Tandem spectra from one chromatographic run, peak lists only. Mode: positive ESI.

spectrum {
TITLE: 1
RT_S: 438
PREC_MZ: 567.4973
# Ion m/z;I(rel)
313.2623;9999
311.2462;9472
549.4873;2597
312.2505;2425
314.2668;1799
121.0747;1555
237.2048;1490
550.4887;1410
564.3036;1346
95.0556;1295
257.2336;1274
97.0715;1198
219.1940;1147
109.0742;1081
239.2224;1008
135.0927;961
149.1100;776
123.0901;669
565.3063;606
137.1088;586
163.1257;539
85.0712;406
220.1957;397
567.4954;393
81.0381;381
551.4928;343
564.6150;312
}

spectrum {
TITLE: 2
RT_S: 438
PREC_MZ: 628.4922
# Ion m/z;I(rel)
374.2587;9999
375.2628;2634
116.0431;1811
628.4905;1116
98.0302;414
376.2635;365
}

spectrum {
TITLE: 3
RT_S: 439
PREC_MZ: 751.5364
# Ion m/z;I(rel)
751.5360;9999
495.2899;1684
497.3040;917
496.2920;490
498.3081;256
334.2623;207
311.2476;191
499.3109;86
473.3060;78
243.0707;76
313.2657;75
145.0270;75
748.6032;72
475.3210;69
239.2216;67
312.2515;66
237.2036;62
127.0121;53
}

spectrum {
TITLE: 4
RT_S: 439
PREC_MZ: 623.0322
# Ion m/z;I(rel)
623.0319;9999
540.0042;8691
477.9857;3225
558.0153;2621
393.9632;1755
475.9895;1718
455.9825;1689
413.9702;1264
415.9672;1051
331.9436;943
541.0071;906
351.9507;654
374.2593;524
457.9773;493
289.9316;470
116.0436;415
269.9239;399
353.9493;386
}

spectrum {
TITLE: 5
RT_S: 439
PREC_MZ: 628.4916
# Ion m/z;I(rel)
374.2589;9999
375.2621;2505
116.0434;1712
628.4947;863
98.0310;468
}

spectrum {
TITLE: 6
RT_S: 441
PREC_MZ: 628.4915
# Ion m/z;I(rel)
374.2587;9999
375.2626;2278
116.0436;1798
628.4911;869
98.0309;468
}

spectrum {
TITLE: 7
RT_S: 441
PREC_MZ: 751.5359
# Ion m/z;I(rel)
751.5356;9999
495.2898;1443
497.3044;989
496.2910;304
334.2614;274
311.2464;221
498.3078;220
748.6132;131
313.2588;130
749.5212;112
237.2059;79
127.0136;71
312.2476;59
420.3060;59
314.2640;55
499.3200;54
236.1091;50
}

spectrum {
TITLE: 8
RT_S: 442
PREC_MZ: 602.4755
# Ion m/z;I(rel)
374.2577;9999
375.2631;1897
116.0429;1362
602.4775;705
98.0306;521
376.2677;307
}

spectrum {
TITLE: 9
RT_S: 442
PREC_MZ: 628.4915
# Ion m/z;I(rel)
374.2585;9999
375.2617;2610
116.0435;1821
628.4929;972
98.0309;337
}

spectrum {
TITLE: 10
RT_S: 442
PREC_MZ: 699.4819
# Ion m/z;I(rel)
699.4819;9999
613.4451;2751
614.4470;932
401.2604;352
311.2806;347
527.4075;326
696.5945;296
697.5916;276
697.3569;227
696.5192;211
696.3513;203
355.0588;201
615.4500;182
312.2881;175
697.5506;169
652.5326;166
402.2585;156
696.4153;149
697.4983;140
400.2761;139
392.2669;134
697.6626;131
696.7302;126
697.7332;108
164.0870;106
359.0231;104
352.2793;103
653.5312;103
}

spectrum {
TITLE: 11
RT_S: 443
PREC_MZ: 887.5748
# Ion m/z;I(rel)
591.2588;9999
609.2676;5561
592.2653;4284
887.5726;2656
610.2709;1711
608.2613;1658
593.2669;1161
559.2325;925
751.5339;870
869.5657;851
870.5648;839
549.2478;814
531.2352;760
632.3809;668
611.2733;515
752.5339;503
550.2485;402
560.2344;391
548.2359;362
590.2439;345
884.6697;338
532.2355;326
}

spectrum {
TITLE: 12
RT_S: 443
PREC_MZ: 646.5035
# Ion m/z;I(rel)
390.2540;9999
346.2632;6420
391.2563;2060
347.2644;1821
372.2407;1776
290.2342;1703
136.0120;1032
116.0435;973
268.2496;867
646.5063;759
373.2488;627
277.2035;539
207.0818;518
374.2635;471
644.5188;413
105.0418;392
269.2556;367
643.5535;355
392.2552;334
}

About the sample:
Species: Moorena bouillonii
Mass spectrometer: impact HD
This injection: latitude and longitude as deposited: 10.57 N, 72.63 E; extract: dichloromethane-methanol (2:1); shrimp association: shrimp; material: cyanobacterial biomass; setting: Lakshadweep Islands
Data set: Moorena bouillonii extracts
Accession: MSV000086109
